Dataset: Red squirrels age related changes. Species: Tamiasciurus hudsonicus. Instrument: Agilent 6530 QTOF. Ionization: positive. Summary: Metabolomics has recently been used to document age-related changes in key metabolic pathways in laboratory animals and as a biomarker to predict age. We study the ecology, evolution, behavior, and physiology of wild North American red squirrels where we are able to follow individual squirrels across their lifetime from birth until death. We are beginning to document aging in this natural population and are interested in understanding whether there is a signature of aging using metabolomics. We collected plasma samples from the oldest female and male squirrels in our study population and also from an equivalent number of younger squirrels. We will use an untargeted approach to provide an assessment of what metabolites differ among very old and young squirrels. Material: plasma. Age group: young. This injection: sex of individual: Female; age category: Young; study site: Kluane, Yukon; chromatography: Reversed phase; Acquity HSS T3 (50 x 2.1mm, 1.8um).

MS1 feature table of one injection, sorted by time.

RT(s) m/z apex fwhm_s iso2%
1521 158.999 2.1e3 12 -
1521 135.927 2.0e3 13 -
1521 144.067 1.8e3 2 -
1521 811.072 1.8e3 5 -
1522 182.970 6.0e3 12 -
1522 407.758 3.7e3 5 -
1522 383.755 3.5e3 4 -
1522 871.588 3.0e3 6 -
1522 904.550 2.5e3 6 -
1522 797.623 7.9e3 6 -
1522 431.786 5.5e3 5 -
1522 827.602 2.7e3 8 -
1522 603.302 2.2e3 7 -
1522 887.560 2.0e3 22 -
1522 185.108 1.8e3 17 -
1523 870.595 5.8e3 3 -
1523 633.311 3.2e3 5 -
1523 663.497 2.3e3 5 -
1523 850.605 2.7e3 4 -
1523 393.281 2.5e3 6 -
1523 785.588 2.4e3 5 -
1524 392.779 4.0e3 4 -
1524 802.080 1.8e3 4 -
1524 808.096 2.6e3 6 -
1524 401.769 2.0e3 5 -
1524 799.085 1.8e3 5 -
1524 408.279 1.7e3 6 -
1525 902.574 2.6e3 10 -
1525 836.086 2.2e3 6 -
1525 811.078 2.2e3 6 -
1525 427.786 2.1e3 8 -
1525 825.065 1.9e3 7 -
1525 834.083 1.7e3 4 -
1525 805.095 3.7e3 5 -
1525 507.363 3.1e3 11 -
1525 428.790 2.5e3 6 -
1525 916.543 2.1e3 26 -
1525 834.075 1.9e3 8 -
1526 854.567 2.6e3 9 -
1526 762.634 2.4e3 4 -
1526 847.089 4.3e3 11 -
1526 417.788 1.8e3 10 -
1527 843.588 5.7e3 7 -
1527 826.083 3.4e3 8 -
1527 852.577 3.0e3 12 -
1527 435.772 2.7e3 8 -
1527 855.575 2.5e3 7 -
1527 397.382 2.2e3 6 -
1527 851.577 2.1e3 9 -
1527 817.080 2.0e3 4 -
1527 829.095 2.0e3 4 -
1527 447.281 3.1e3 11 -
1527 845.080 2.3e3 10 -
1527 446.773 2.1e3 6 -
1527 427.282 1.7e3 5 -
1528 426.786 5.2e3 11 -
1528 416.779 2.6e3 6 -
1528 853.079 2.9e3 8 -
1528 435.274 2.6e3 10 -
1529 363.182 4.4e3 10 41
1529 433.769 3.0e3 6 -
1529 896.564 2.6e3 13 -
1529 833.087 2.5e3 11 -
1529 831.585 7.7e3 9 -
1529 848.089 2.2e3 11 -
1530 434.772 5.0e3 10 -
1530 395.758 4.9e3 6 -
1530 841.085 4.7e3 10 -
1530 433.774 3.7e3 11 -
1530 838.081 3.4e3 5 -
1530 802.058 3.1e3 6 -
1530 639.495 3.0e3 6 -
1530 914.550 2.5e3 19 -
1530 811.063 2.1e3 4 -
1530 755.566 1.7e3 6 -
1531 953.542 2.2e3 23 46
1531 663.455 6.1e3 6 12
1531 849.598 2.4e3 11 -
1531 836.079 2.1e3 3 -
1531 915.553 1.7e3 15 -
1531 822.077 1.7e3 7 -
1532 431.786 8.2e3 5 -
1532 821.622 7.3e3 5 -
1532 842.601 5.9e3 8 -
1532 811.076 1.9e3 7 -
1532 409.762 1.8e3 6 -
1532 771.602 6.5e3 7 -
1532 400.778 6.2e3 6 -
1532 806.580 3.2e3 21 -
1532 736.544 2.8e3 7 -
1532 176.952 2.7e3 4 -
1532 708.510 1.7e3 5 -
1533 792.584 6.8e3 7 -
1533 810.084 2.2e3 8 -
1533 824.071 1.7e3 6 -
1533 835.085 4.1e3 6 -
1533 782.581 3.5e3 13 -
1533 903.554 2.2e3 8 -
1534 408.765 2.4e3 7 -
1534 783.568 2.3e3 7 -
1534 429.783 1.9e3 6 -
1534 904.542 2.5e3 12 -
1535 144.972 2.1e3 24 -
1535 185.109 2.1e3 6 -
1536 383.757 4.5e3 5 -
1536 823.088 4.3e3 3 -
1536 828.590 3.8e3 8 -
1536 758.576 3.6e3 22 -
1536 520.377 3.6e3 9 -
1536 807.604 2.4e3 5 -
1536 428.774 2.2e3 7 -
1536 841.626 2.0e3 5 -
1536 883.552 1.7e3 7 -
1536 836.067 1.6e3 4 -
1536 633.310 7.3e3 6 16
1536 902.556 3.0e3 8 -
1536 890.575 2.7e3 5 -
1536 144.064 1.9e3 11 -
1536 893.557 1.9e3 12 -
1536 874.551 1.8e3 11 -
1537 862.624 5.4e3 7 -
1537 885.572 3.7e3 5 -
1537 941.539 2.5e3 7 56
1537 337.168 2.5e3 8 -
1537 820.083 2.1e3 5 -
1537 760.609 2.0e3 13 -
1537 880.557 4.7e3 9 55
1537 884.597 3.9e3 6 -
1537 844.609 3.5e3 6 -
1538 851.702 3.2e3 2 -
1538 167.068 2.0e3 10 -
1538 901.723 4.7e3 6 32
1538 892.552 3.9e3 10 -
1538 290.925 2.2e3 6 -
1539 886.570 3.0e3 6 -
1539 876.562 2.5e3 6 -
1539 888.546 2.1e3 2 -
1539 634.546 2.1e3 5 -
1539 185.105 2.1e3 2 -
1539 898.551 2.1e3 5 78
1539 931.531 1.9e3 6 -
1539 605.314 7.0e3 5 15
1539 427.774 2.9e3 8 -
1539 827.085 1.7e3 7 -
1539 591.321 1.7e3 3 -
1540 426.776 4.3e3 6 -
1540 821.600 4.1e3 4 -
1540 837.605 3.1e3 5 -
1540 937.543 2.2e3 5 50
1541 815.093 3.4e3 5 -
1541 804.574 2.1e3 8 -
1541 821.082 1.9e3 14 -
1542 812.089 4.9e3 3 -
1542 396.764 4.1e3 5 -
1542 820.080 1.9e3 9 -
1542 412.300 1.8e3 5 -
1542 421.772 3.8e3 8 -
1542 819.076 1.8e3 5 -
1543 817.078 5.1e3 7 -
1543 791.042 3.4e3 4 -
1543 435.782 2.8e3 4 -
1543 339.183 7.6e3 7 45
1543 809.086 4.7e3 6 -
1543 872.570 4.1e3 9 -
1544 799.597 5.6e3 5 -
1544 415.778 2.8e3 8 -
1544 422.275 2.1e3 7 -
1544 842.586 2.0e3 9 -
1544 816.576 6.5e3 5 -
1544 405.789 6.4e3 7 -
1544 800.092 5.3e3 5 -
1544 833.092 2.2e3 8 -
1544 829.083 1.9e3 12 -
1544 816.076 1.8e3 5 -
1545 415.283 2.8e3 8 -
1545 801.081 1.7e3 7 -
1545 435.283 4.1e3 9 -
1545 890.544 3.4e3 16 -
1545 438.793 3.1e3 7 -
1545 842.082 2.6e3 9 -
1545 873.574 2.5e3 13 -
1545 787.062 2.4e3 6 -
1545 803.602 2.1e3 16 -
1545 836.098 2.0e3 11 -
1546 786.605 7.8e3 22 -
1546 768.552 6.8e3 6 -
1546 841.599 3.2e3 9 -
1546 392.761 2.4e3 7 -
1546 863.584 2.0e3 7 -
1546 422.281 1.7e3 5 -
1546 384.765 4.5e3 6 -
1546 779.065 2.1e3 6 -
1547 805.676 2.5e3 6 -
1547 819.099 2.1e3 5 -
1547 878.578 3.7e3 14 -
1547 850.622 2.2e3 7 -
1547 891.546 2.1e3 9 -
1548 929.544 3.6e3 14 63
1548 880.542 2.0e3 6 -
1548 868.559 6.8e3 11 53
1549 822.622 6.8e3 9 -
1549 425.310 5.6e3 7 -
1549 828.619 2.3e3 6 -
1549 830.602 2.2e3 4 -
1549 822.109 1.9e3 7 -
1549 906.584 2.7e3 8 -
1549 806.578 2.3e3 14 -
1549 434.294 2.1e3 6 -
1549 891.569 2.0e3 10 -
1549 892.557 2.0e3 9 -
1550 879.584 2.4e3 14 -
1550 785.625 2.3e3 5 -
1550 766.564 1.8e3 8 -
1550 804.569 1.7e3 14 -
1550 910.553 3.7e3 83 -
1550 425.809 3.5e3 7 -
1550 844.616 3.5e3 8 -
1550 783.624 3.5e3 5 -
1550 784.610 3.3e3 5 -
1550 907.565 2.2e3 7 -
1550 845.615 2.0e3 6 -
1550 766.574 2.0e3 5 -
1550 505.426 1.9e3 4 -
1550 690.536 1.7e3 4 -
1551 761.648 4.2e3 6 -
1551 627.536 2.8e3 27 -
1551 144.972 2.5e3 15 -
1551 886.578 2.5e3 4 -
1551 139.983 2.4e3 27 -
1551 290.926 2.4e3 9 -
1551 639.497 1.9e3 6 -
1551 798.620 4.4e3 18 -
1551 776.603 3.6e3 6 -
1551 925.524 1.8e3 12 -
1551 846.602 1.7e3 9 -
1552 665.512 4.6e3 8 -
1552 185.988 3.1e3 47 -
1552 964.532 2.0e3 10 54
1552 884.613 6.0e3 6 -
1552 864.624 2.5e3 4 -
1552 144.064 2.0e3 9 -
1553 820.619 6.9e3 9 -
1553 842.604 4.8e3 8 -
1553 863.632 4.0e3 7 -
1553 760.610 2.4e3 7 -
1553 885.592 5.4e3 4 -
1553 780.576 3.5e3 9 -
1554 535.382 2.1e3 5 -
1554 689.547 1.9e3 5 -
1554 832.592 4.7e3 26 -
1554 864.633 2.0e3 11 -
1555 778.575 6.6e3 6 -
1555 782.587 3.3e3 10 -
1555 187.984 2.2e3 88 -
1555 818.620 6.5e3 11 -
1555 800.587 3.6e3 4 -
1555 603.535 2.5e3 18 -
1555 899.706 1.9e3 7 -
1555 633.316 1.7e3 10 -
1555 408.765 1.7e3 5 -
1555 158.011 1.7e3 28 -
1556 406.303 3.8e3 7 -
1556 847.709 1.8e3 7 -
1556 128.957 1.7e3 7 -
1556 817.647 5.5e3 18 -
1556 850.635 5.4e3 8 -
1556 872.607 4.6e3 7 -
1556 823.614 2.2e3 8 -
1557 908.538 2.1e3 19 -
1558 834.605 3.6e3 14 -
1558 755.579 2.9e3 7 -
1558 305.019 2.5e3 21 -
1558 838.101 2.0e3 8 -
1558 843.595 1.8e3 5 -
1558 991.550 1.8e3 7 -
1558 826.631 8.7e3 16 24
1559 894.569 6.7e3 7 -
1559 916.559 2.3e3 15 -
1559 435.787 1.7e3 4 -
1560 506.360 3.2e3 10 -
1560 906.555 2.5e3 15 -
1560 854.594 1.9e3 6 -
1560 849.108 3.6e3 9 -
1560 898.577 2.2e3 6 -
1561 928.591 2.6e3 8 -
1561 855.590 1.7e3 6 -
1561 861.104 3.7e3 3 -
1561 922.578 1.9e3 5 -
1561 940.553 1.9e3 13 63
1561 932.537 1.9e3 23 54
1562 918.569 6.5e3 8 50
1562 777.613 2.3e3 5 -
1562 979.552 2.2e3 8 -
1562 921.565 1.9e3 11 -
1562 930.551 1.8e3 12 -
1563 980.543 1.7e3 9 -
1565 665.511 7.5e3 7 16
1565 825.622 3.8e3 10 -
1565 787.615 2.5e3 13 -
1565 821.638 4.4e3 7 -
1565 936.534 2.0e3 8 49
1566 894.574 8.6e3 14 49
1566 802.626 8.2e3 8 20
1566 837.105 5.1e3 12 -
1566 844.616 3.9e3 6 -
1566 904.597 3.8e3 15 -
1566 898.579 2.5e3 6 -
1566 534.392 2.5e3 11 -
1566 139.982 2.5e3 20 -
1566 809.605 2.5e3 16 -
1566 936.543 2.0e3 13 49
1566 435.782 1.8e3 8 -
1566 917.562 1.8e3 7 -
1566 647.327 8.6e3 11 17
1566 822.637 6.0e3 11 -
1566 990.547 3.0e3 14 -
1566 955.555 2.9e3 14 41
1566 907.539 2.2e3 40 -
1566 633.336 2.1e3 11 -
1567 844.623 4.3e3 6 -
1567 833.604 2.5e3 9 -
1567 128.975 1.7e3 5 -
1568 806.645 6.1e3 5 -
1568 886.616 3.5e3 3 -
1568 147.953 2.8e3 50 -
1568 809.595 2.6e3 5 -
1568 185.112 2.1e3 6 -
1568 648.589 1.8e3 7 -
1569 780.586 5.2e3 7 -
1569 821.632 3.9e3 7 -
1569 864.649 3.7e3 9 -
1569 919.723 2.3e3 12 -
1569 923.014 2.1e3 93 -
1569 170.984 2.0e3 53 -
1570 97.970 2.2e3 4 -
1570 798.636 7.5e3 9 -
1570 820.620 6.7e3 10 -
1570 290.928 2.8e3 24 -
1570 185.109 2.6e3 11 -
1570 959.969 2.0e3 61 -
1571 146.958 1.8e3 31 -
1571 169.097 1.7e3 5 -
1571 778.574 3.1e3 8 -
1571 205.987 3.0e3 66 -
1571 850.677 1.7e3 9 -
1572 594.582 6.8e3 6 12
1572 756.591 5.8e3 7 -
1572 576.571 3.5e3 6 -
1572 214.987 3.1e3 169 -
1572 329.243 2.8e3 5 -
1572 650.571 2.3e3 5 -
1572 619.533 1.9e3 4 -
1572 601.520 5.3e3 6 -
1572 664.590 5.1e3 6 -
1572 919.732 3.1e3 36 -
1572 665.584 2.6e3 5 -
1572 832.609 2.4e3 2 -
1572 619.524 2.3e3 5 -
1572 849.685 2.2e3 6 -
1572 657.492 1.9e3 7 -
1572 639.636 1.7e3 5 -
1572 201.009 1.7e3 10 -
1573 748.623 5.1e3 7 -
1573 691.530 3.7e3 6 30
1573 770.606 3.5e3 7 -
1574 847.748 3.5e3 25 -
1574 920.741 2.3e3 17 -
1574 823.652 2.1e3 4 -
1574 863.639 1.7e3 7 -
1574 799.661 6.9e3 19 -
1574 772.620 4.8e3 8 26
1574 794.603 2.9e3 10 -
1574 167.067 2.4e3 31 -
1575 821.650 4.1e3 5 -
1575 419.309 1.9e3 6 -
1575 752.558 2.8e3 7 -
1575 719.561 2.7e3 20 -
1575 139.979 2.3e3 8 -
1575 804.625 2.2e3 12 -
1575 384.766 1.8e3 7 -
1575 304.942 1.7e3 4 -
1576 824.621 7.8e3 8 -
1576 730.577 7.0e3 6 17
1576 420.794 2.3e3 8 -
1576 869.694 1.7e3 13 -
1576 653.481 8.6e3 5 14
1576 813.677 2.1e3 10 -
1576 925.521 1.7e3 19 44
1577 846.753 5.5e3 21 -
1577 832.655 4.1e3 5 -
1577 835.660 1.8e3 10 -
1577 867.681 1.7e3 6 -
1578 868.687 2.8e3 13 -
1578 886.567 2.1e3 4 -
1578 860.765 1.8e3 16 -
1579 885.551 3.4e3 68 -
1579 909.778 2.6e3 36 -
1579 924.798 2.4e3 21 -
1579 144.978 2.2e3 5 -
1579 904.752 1.8e3 5 -
